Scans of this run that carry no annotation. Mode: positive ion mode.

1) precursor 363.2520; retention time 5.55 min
peaks:
- [150.028, 13]
- [161.082, 9]
- [181.181, 9]
- [219.185, 12]
- [220.967, 8]
- [247.135, 9]
- [258.975, 8]
- [266.979, 7]
- [268.173, 9]
- [277.096, 5]
- [292.017, 12]
- [302.090, 7]
- [313.213, 8]
- [324.960, 9]
- [328.170, 11]
- [345.069, 8]
- [348.318, 10]
- [351.024, 7]
- [361.254, 5]
- [361.295, 7]
- [363.254, 100]

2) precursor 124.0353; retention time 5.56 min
peaks:
- [80.047, 100]

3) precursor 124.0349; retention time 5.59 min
peaks:
- [80.049, 81]
- [84.962, 100]
- [99.882, 89]
- [100.035, 65]

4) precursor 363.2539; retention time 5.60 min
peaks:
- [133.063, 11]
- [157.089, 8]
- [179.064, 7]
- [185.134, 7]
- [189.131, 8]
- [218.190, 10]
- [245.077, 9]
- [276.137, 5]
- [297.257, 12]
- [328.747, 7]
- [329.977, 5]
- [330.713, 5]
- [334.976, 12]
- [337.965, 8]
- [343.260, 6]
- [353.689, 7]
- [361.072, 10]
- [361.181, 23]
- [361.244, 14]
- [363.254, 100]

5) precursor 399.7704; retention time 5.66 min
peaks:
- [86.077, 9]
- [97.063, 8]
- [133.102, 12]
- [155.090, 12]
- [163.015, 10]
- [181.058, 18]
- [183.050, 9]
- [192.962, 19]
- [201.143, 9]
- [210.985, 14]
- [217.069, 8]
- [228.914, 14]
- [239.098, 9]
- [246.059, 16]
- [256.981, 19]
- [257.025, 13]
- [272.150, 10]
- [275.168, 12]
- [303.163, 10]
- [311.236, 10]
- [311.981, 13]
- [313.118, 9]
- [313.216, 9]
- [331.213, 58]
- [332.223, 19]
- [336.012, 11]
- [336.216, 9]
- [339.222, 100]
- [340.229, 11]
- [342.150, 9]
- [344.998, 16]
- [357.233, 41]
- [359.190, 8]
- [387.781, 27]
- [397.187, 9]
- [397.340, 21]

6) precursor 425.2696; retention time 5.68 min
peaks:
- [85.028, 35]
- [86.096, 8]
- [93.067, 12]
- [97.067, 14]
- [164.914, 8]
- [172.013, 8]
- [209.088, 10]
- [228.978, 12]
- [231.106, 8]
- [259.063, 9]
- [267.107, 10]
- [301.125, 8]
- [313.273, 13]
- [322.189, 11]
- [322.272, 15]
- [330.103, 10]
- [333.350, 17]
- [343.195, 19]
- [347.250, 12]
- [348.978, 8]
- [362.806, 9]
- [367.190, 28]
- [369.293, 18]
- [375.100, 10]
- [376.106, 8]
- [377.200, 11]
- [395.199, 9]
- [403.749, 9]
- [405.681, 10]
- [406.329, 12]
- [407.671, 9]
- [408.780, 12]
- [410.307, 11]
- [419.251, 10]
- [422.752, 12]
- [425.266, 100]

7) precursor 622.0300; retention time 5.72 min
peaks:
- [184.075, 5]
- [203.185, 6]
- [204.976, 3]
- [219.995, 5]
- [263.947, 4]
- [264.269, 6]
- [265.948, 5]
- [291.943, 5]
- [311.957, 7]
- [326.191, 4]
- [331.964, 4]
- [346.666, 4]
- [349.995, 4]
- [351.960, 6]
- [353.958, 4]
- [407.247, 3]
- [455.145, 4]
- [455.975, 3]
- [457.986, 3]
- [475.994, 5]
- [477.977, 4]
- [485.462, 4]
- [509.211, 4]
- [512.101, 3]
- [531.792, 4]
- [539.962, 6]
- [540.009, 16]
- [550.277, 6]
- [556.965, 4]
- [558.021, 8]
- [585.685, 4]
- [590.308, 4]
- [619.368, 10]
- [619.436, 42]
- [620.444, 10]
- [622.033, 100]

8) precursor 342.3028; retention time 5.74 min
peaks:
- [81.071, 17]
- [86.044, 27]
- [86.062, 100]
- [87.041, 16]
- [87.065, 34]
- [95.052, 18]
- [100.992, 10]
- [104.074, 19]
- [122.964, 14]
- [136.073, 14]
- [143.105, 11]
- [164.080, 19]
- [194.952, 14]
- [244.975, 16]
- [273.028, 9]
- [283.270, 13]
- [295.974, 22]
- [298.057, 12]
- [298.137, 7]
- [325.008, 17]
- [340.255, 22]

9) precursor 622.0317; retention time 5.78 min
peaks:
- [86.097, 5]
- [113.985, 5]
- [162.963, 5]
- [196.971, 4]
- [242.284, 4]
- [243.946, 5]
- [245.940, 4]
- [247.935, 5]
- [248.916, 5]
- [262.248, 4]
- [267.946, 6]
- [302.059, 4]
- [348.981, 4]
- [351.367, 5]
- [364.131, 4]
- [393.971, 6]
- [395.958, 4]
- [408.288, 4]
- [410.935, 5]
- [413.985, 7]
- [415.974, 11]
- [448.982, 4]
- [456.015, 7]
- [475.963, 5]
- [476.014, 5]
- [477.990, 6]
- [499.187, 5]
- [504.362, 5]
- [522.146, 5]
- [540.012, 10]
- [558.015, 7]
- [570.204, 4]
- [618.326, 5]
- [619.370, 5]
- [620.448, 6]
- [622.027, 100]

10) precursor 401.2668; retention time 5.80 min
peaks:
- [86.097, 15]
- [154.941, 12]
- [163.021, 12]
- [180.956, 7]
- [217.098, 7]
- [233.155, 9]
- [242.917, 9]
- [246.238, 8]
- [255.912, 8]
- [277.011, 12]
- [277.156, 11]
- [289.244, 7]
- [292.963, 10]
- [293.180, 7]
- [313.203, 15]
- [314.219, 11]
- [321.209, 11]
- [327.230, 7]
- [331.222, 27]
- [336.959, 8]
- [339.223, 40]
- [343.204, 7]
- [343.240, 10]
- [349.228, 23]
- [357.227, 38]
- [358.236, 10]
- [359.239, 12]
- [359.282, 8]
- [361.219, 10]
- [362.209, 10]
- [376.998, 10]
- [381.258, 7]
- [387.767, 10]
- [397.702, 7]
- [399.223, 9]
- [399.307, 100]

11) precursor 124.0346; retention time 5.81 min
peaks:
- [78.033, 69]
- [80.049, 69]
- [121.032, 100]
- [124.032, 59]

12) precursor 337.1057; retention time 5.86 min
peaks:
- [119.087, 10]
- [123.053, 8]
- [125.020, 10]
- [202.887, 6]
- [206.071, 10]
- [232.980, 6]
- [251.864, 6]
- [258.989, 10]
- [263.109, 10]
- [273.186, 7]
- [276.105, 7]
- [312.005, 5]
- [315.315, 6]
- [319.288, 5]
- [335.218, 6]
- [337.107, 100]

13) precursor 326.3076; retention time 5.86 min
peaks:
- [74.933, 24]
- [95.083, 17]
- [117.963, 11]
- [133.065, 10]
- [194.937, 10]
- [245.068, 15]
- [256.009, 15]
- [264.957, 9]
- [265.094, 12]
- [268.043, 11]
- [280.949, 12]
- [284.954, 14]
- [285.158, 12]
- [286.798, 5]
- [287.136, 9]
- [289.188, 8]
- [295.142, 21]
- [308.289, 11]
- [309.297, 6]
- [313.296, 15]
- [324.377, 9]
- [326.312, 100]

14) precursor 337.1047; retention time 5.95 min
peaks:
- [195.066, 3]
- [195.146, 6]
- [195.900, 4]
- [250.092, 9]
- [251.004, 7]
- [262.055, 6]
- [307.276, 11]
- [309.011, 5]
- [312.072, 7]
- [321.976, 5]
- [322.956, 6]
- [332.996, 5]
- [335.137, 5]
- [337.104, 100]

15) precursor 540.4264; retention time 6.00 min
peaks:
- [123.054, 3]
- [123.081, 6]
- [151.015, 3]
- [169.092, 7]
- [175.995, 3]
- [180.086, 3]
- [184.074, 4]
- [193.120, 3]
- [218.986, 3]
- [238.042, 3]
- [241.105, 3]
- [270.281, 56]
- [276.119, 4]
- [292.904, 3]
- [297.167, 4]
- [298.172, 3]
- [299.926, 3]
- [367.938, 4]
- [395.485, 4]
- [398.368, 3]
- [400.663, 3]
- [406.256, 4]
- [414.987, 3]
- [421.260, 3]
- [451.322, 3]
- [457.884, 3]
- [465.868, 3]
- [478.335, 5]
- [498.480, 4]
- [506.837, 3]
- [507.499, 5]
- [510.474, 3]
- [519.783, 3]
- [521.500, 4]
- [534.779, 4]
- [540.422, 100]

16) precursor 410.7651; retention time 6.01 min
peaks:
- [86.098, 19]
- [118.924, 10]
- [125.003, 9]
- [175.019, 8]
- [176.986, 8]
- [177.012, 10]
- [184.074, 19]
- [201.116, 8]
- [202.051, 11]
- [216.127, 13]
- [220.909, 8]
- [225.087, 9]
- [229.073, 10]
- [232.967, 12]
- [255.054, 8]
- [258.944, 8]
- [280.893, 11]
- [283.272, 9]
- [298.288, 9]
- [332.219, 10]
- [335.189, 10]
- [339.228, 8]
- [343.195, 100]
- [344.199, 15]
- [346.718, 12]
- [349.143, 9]
- [361.207, 23]
- [362.205, 16]
- [370.231, 12]
- [372.741, 9]
- [374.266, 18]
- [380.252, 9]
- [381.745, 10]
- [392.765, 8]
- [408.354, 12]
- [410.763, 58]

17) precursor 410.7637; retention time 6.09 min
peaks:
- [88.038, 11]
- [120.088, 15]
- [125.002, 11]
- [137.032, 18]
- [163.018, 15]
- [181.025, 25]
- [182.916, 12]
- [184.085, 17]
- [184.112, 14]
- [223.990, 16]
- [234.129, 11]
- [241.087, 16]
- [261.092, 13]
- [279.120, 15]
- [313.195, 12]
- [314.204, 16]
- [319.982, 12]
- [326.156, 18]
- [332.224, 14]
- [336.694, 17]
- [339.223, 44]
- [343.084, 15]
- [343.199, 75]
- [361.169, 33]
- [361.207, 100]
- [362.212, 17]
- [371.241, 12]
- [372.741, 14]
- [373.245, 14]
- [382.251, 13]
- [395.196, 17]
- [400.272, 13]
- [400.784, 14]
- [400.970, 24]
- [409.091, 12]
- [410.767, 65]

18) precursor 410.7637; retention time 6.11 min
peaks:
- [81.066, 9]
- [86.096, 17]
- [87.097, 15]
- [111.042, 8]
- [143.000, 11]
- [149.017, 9]
- [151.048, 9]
- [159.116, 8]
- [198.966, 9]
- [199.977, 9]
- [240.239, 16]
- [253.051, 8]
- [253.247, 8]
- [283.147, 14]
- [285.169, 11]
- [296.207, 12]
- [307.173, 8]
- [313.222, 9]
- [321.189, 10]
- [331.215, 20]
- [332.226, 22]
- [339.216, 27]
- [343.196, 100]
- [344.203, 23]
- [346.200, 9]
- [350.772, 8]
- [357.186, 9]
- [357.226, 9]
- [361.203, 64]
- [362.210, 11]
- [363.758, 8]
- [377.944, 9]
- [381.997, 9]
- [393.257, 9]
- [403.201, 8]
- [410.767, 67]

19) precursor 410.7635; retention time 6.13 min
peaks:
- [86.097, 22]
- [124.979, 10]
- [125.008, 9]
- [139.147, 7]
- [140.012, 8]
- [143.002, 7]
- [169.036, 10]
- [181.025, 9]
- [217.893, 8]
- [221.229, 7]
- [258.012, 8]
- [261.746, 8]
- [264.109, 8]
- [267.260, 8]
- [275.092, 7]
- [303.189, 18]
- [308.097, 9]
- [309.900, 7]
- [332.253, 8]
- [333.225, 7]
- [337.214, 8]
- [339.220, 22]
- [343.198, 64]
- [344.118, 10]
- [344.195, 9]
- [357.243, 17]
- [361.203, 70]
- [362.211, 18]
- [365.238, 7]
- [369.863, 17]
- [380.275, 9]
- [381.763, 21]
- [391.275, 7]
- [396.734, 12]
- [408.261, 10]
- [410.766, 100]

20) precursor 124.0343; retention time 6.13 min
peaks:
- [80.049, 100]
- [102.960, 40]

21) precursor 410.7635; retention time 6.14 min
peaks:
- [86.097, 9]
- [164.019, 21]
- [169.023, 10]
- [176.979, 10]
- [177.050, 11]
- [188.895, 12]
- [188.999, 11]
- [190.967, 8]
- [207.111, 8]
- [211.062, 11]
- [226.149, 15]
- [280.892, 9]
- [283.112, 10]
- [285.172, 10]
- [287.133, 9]
- [321.210, 10]
- [328.938, 14]
- [331.220, 26]
- [342.981, 8]
- [343.150, 11]
- [343.199, 89]
- [344.197, 19]
- [345.233, 13]
- [358.233, 8]
- [361.206, 75]
- [362.212, 8]
- [362.933, 10]
- [367.182, 8]
- [369.239, 10]
- [372.763, 21]
- [373.258, 13]
- [373.742, 10]
- [379.728, 10]
- [387.772, 14]
- [408.317, 10]
- [410.763, 100]

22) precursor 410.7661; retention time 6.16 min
peaks:
- [87.100, 14]
- [91.051, 12]
- [113.004, 8]
- [125.001, 8]
- [154.938, 8]
- [155.989, 9]
- [159.058, 10]
- [162.997, 8]
- [163.016, 17]
- [166.063, 8]
- [167.034, 12]
- [174.999, 9]
- [181.027, 14]
- [184.990, 9]
- [203.066, 9]
- [209.051, 10]
- [211.050, 10]
- [214.128, 11]
- [271.122, 8]
- [303.185, 11]
- [308.019, 10]
- [313.213, 10]
- [331.224, 18]
- [339.228, 8]
- [340.229, 16]
- [343.195, 65]
- [344.169, 11]
- [344.199, 20]
- [345.026, 9]
- [345.207, 13]
- [361.204, 44]
- [362.204, 13]
- [372.754, 17]
- [373.257, 10]
- [381.753, 16]
- [410.764, 100]

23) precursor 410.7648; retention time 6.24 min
peaks:
- [86.096, 14]
- [102.054, 10]
- [145.012, 6]
- [162.989, 7]
- [163.016, 29]
- [167.040, 7]
- [167.060, 7]
- [181.017, 8]
- [184.067, 10]
- [189.006, 7]
- [208.112, 8]
- [210.773, 8]
- [221.052, 6]
- [232.068, 11]
- [232.108, 7]
- [240.106, 7]
- [303.192, 15]
- [305.181, 6]
- [313.190, 7]
- [317.199, 8]
- [328.179, 10]
- [331.228, 14]
- [339.227, 12]
- [343.197, 100]
- [343.687, 8]
- [344.178, 11]
- [344.200, 14]
- [345.182, 8]
- [357.228, 8]
- [361.204, 46]
- [362.207, 15]
- [381.747, 9]
- [385.244, 7]
- [397.270, 7]
- [409.213, 6]
- [410.763, 51]

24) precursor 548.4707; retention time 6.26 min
peaks:
- [136.935, 2]
- [161.127, 3]
- [165.086, 2]
- [176.940, 2]
- [187.112, 2]
- [188.121, 2]
- [203.141, 4]
- [204.144, 5]
- [219.146, 4]
- [219.174, 38]
- [220.178, 13]
- [242.013, 2]
- [253.952, 3]
- [270.228, 2]
- [270.281, 38]
- [271.284, 10]
- [272.234, 3]
- [288.282, 4]
- [295.914, 3]
- [303.196, 5]
- [340.150, 2]
- [358.236, 2]
- [389.092, 2]
- [391.224, 2]
- [403.749, 6]
- [423.118, 4]
- [433.945, 2]
- [455.730, 3]
- [473.205, 2]
- [478.334, 4]
- [492.395, 2]
- [499.721, 3]
- [513.100, 3]
- [527.979, 3]
- [535.120, 3]
- [548.466, 100]

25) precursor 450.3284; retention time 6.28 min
peaks:
- [88.032, 2]
- [137.984, 3]
- [138.023, 100]
- [140.916, 3]
- [169.050, 4]
- [172.098, 3]
- [180.035, 2]
- [198.041, 10]
- [198.975, 1]
- [268.829, 2]
- [277.125, 6]
- [306.952, 2]
- [313.040, 4]
- [313.206, 2]
- [320.921, 2]
- [331.213, 5]
- [339.287, 2]
- [356.967, 3]
- [358.944, 2]
- [361.204, 1]
- [365.129, 2]
- [368.989, 2]
- [392.277, 2]
- [394.925, 3]
- [395.988, 2]
- [404.266, 2]
- [404.773, 3]
- [404.882, 2]
- [418.784, 3]
- [419.250, 3]
- [426.795, 3]
- [427.197, 4]
- [437.266, 3]
- [447.298, 2]
- [448.300, 2]
- [450.328, 96]

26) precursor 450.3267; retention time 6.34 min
peaks:
- [120.014, 6]
- [125.008, 7]
- [127.148, 10]
- [138.024, 93]
- [140.012, 7]
- [157.125, 5]
- [195.003, 7]
- [214.104, 9]
- [215.959, 6]
- [249.234, 11]
- [253.099, 6]
- [295.193, 5]
- [313.202, 10]
- [316.242, 5]
- [331.225, 10]
- [332.216, 5]
- [341.300, 5]
- [344.156, 9]
- [355.226, 5]
- [357.196, 7]
- [359.166, 7]
- [368.089, 7]
- [382.253, 9]
- [390.916, 7]
- [403.736, 6]
- [406.991, 5]
- [412.271, 8]
- [418.780, 9]
- [424.766, 6]
- [429.730, 12]
- [431.239, 7]
- [438.150, 8]
- [447.255, 7]
- [447.760, 9]
- [448.345, 8]
- [450.327, 100]

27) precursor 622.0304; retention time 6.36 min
peaks:
- [134.074, 3]
- [179.042, 3]
- [186.962, 3]
- [190.973, 3]
- [215.998, 3]
- [249.934, 5]
- [250.920, 4]
- [252.942, 4]
- [258.022, 3]
- [269.943, 4]
- [274.933, 6]
- [291.948, 4]
- [311.240, 3]
- [331.211, 4]
- [331.918, 3]
- [331.954, 3]
- [338.974, 3]
- [347.218, 3]
- [383.156, 3]
- [393.928, 3]
- [410.719, 3]
- [415.978, 3]
- [440.220, 4]
- [463.946, 3]
- [506.243, 4]
- [512.248, 4]
- [516.239, 3]
- [520.735, 3]
- [535.242, 3]
- [538.321, 3]
- [538.390, 4]
- [540.004, 12]
- [575.911, 4]
- [619.365, 4]
- [620.375, 3]
- [622.031, 100]

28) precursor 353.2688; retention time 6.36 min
peaks:
- [84.082, 10]
- [119.954, 5]
- [121.103, 9]
- [125.096, 8]
- [135.124, 13]
- [148.900, 7]
- [151.078, 11]
- [159.118, 14]
- [185.016, 5]
- [220.195, 8]
- [280.305, 8]
- [310.183, 8]
- [313.298, 9]
- [331.315, 14]
- [335.301, 4]
- [349.061, 10]
- [353.270, 100]

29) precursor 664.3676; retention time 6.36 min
peaks:
- [86.098, 14]
- [120.081, 11]
- [134.999, 8]
- [140.017, 9]
- [147.062, 10]
- [155.085, 9]
- [162.003, 12]
- [177.033, 22]
- [179.026, 8]
- [184.074, 14]
- [186.015, 8]
- [190.002, 20]
- [201.081, 9]
- [251.277, 10]
- [317.995, 9]
- [331.226, 20]
- [337.102, 8]
- [341.142, 9]
- [357.279, 9]
- [433.299, 11]
- [478.331, 13]
- [496.830, 11]
- [504.766, 12]
- [518.999, 9]
- [526.296, 10]
- [533.750, 8]
- [535.328, 28]
- [537.885, 16]
- [538.393, 8]
- [542.241, 10]
- [555.929, 12]
- [556.878, 9]
- [589.326, 21]
- [641.498, 9]
- [643.185, 10]
- [664.365, 100]

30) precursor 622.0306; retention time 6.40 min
peaks:
- [135.030, 4]
- [177.041, 4]
- [206.965, 3]
- [210.915, 3]
- [212.920, 4]
- [243.942, 3]
- [247.148, 3]
- [248.918, 10]
- [257.235, 4]
- [260.035, 3]
- [291.915, 4]
- [321.207, 3]
- [331.232, 4]
- [331.949, 7]
- [349.967, 5]
- [351.960, 5]
- [391.984, 4]
- [393.975, 5]
- [409.734, 3]
- [411.282, 4]
- [411.779, 4]
- [419.272, 4]
- [458.247, 3]
- [475.992, 6]
- [477.996, 5]
- [493.249, 4]
- [529.227, 4]
- [540.001, 19]
- [558.014, 5]
- [559.034, 4]
- [576.344, 4]
- [592.084, 4]
- [599.496, 5]
- [607.434, 4]
- [618.771, 5]
- [622.029, 100]

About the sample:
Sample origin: Mus musculus
Mass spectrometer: maXis
Material: fetal brain
Treatment: poly I:C, no Streptococcus
Data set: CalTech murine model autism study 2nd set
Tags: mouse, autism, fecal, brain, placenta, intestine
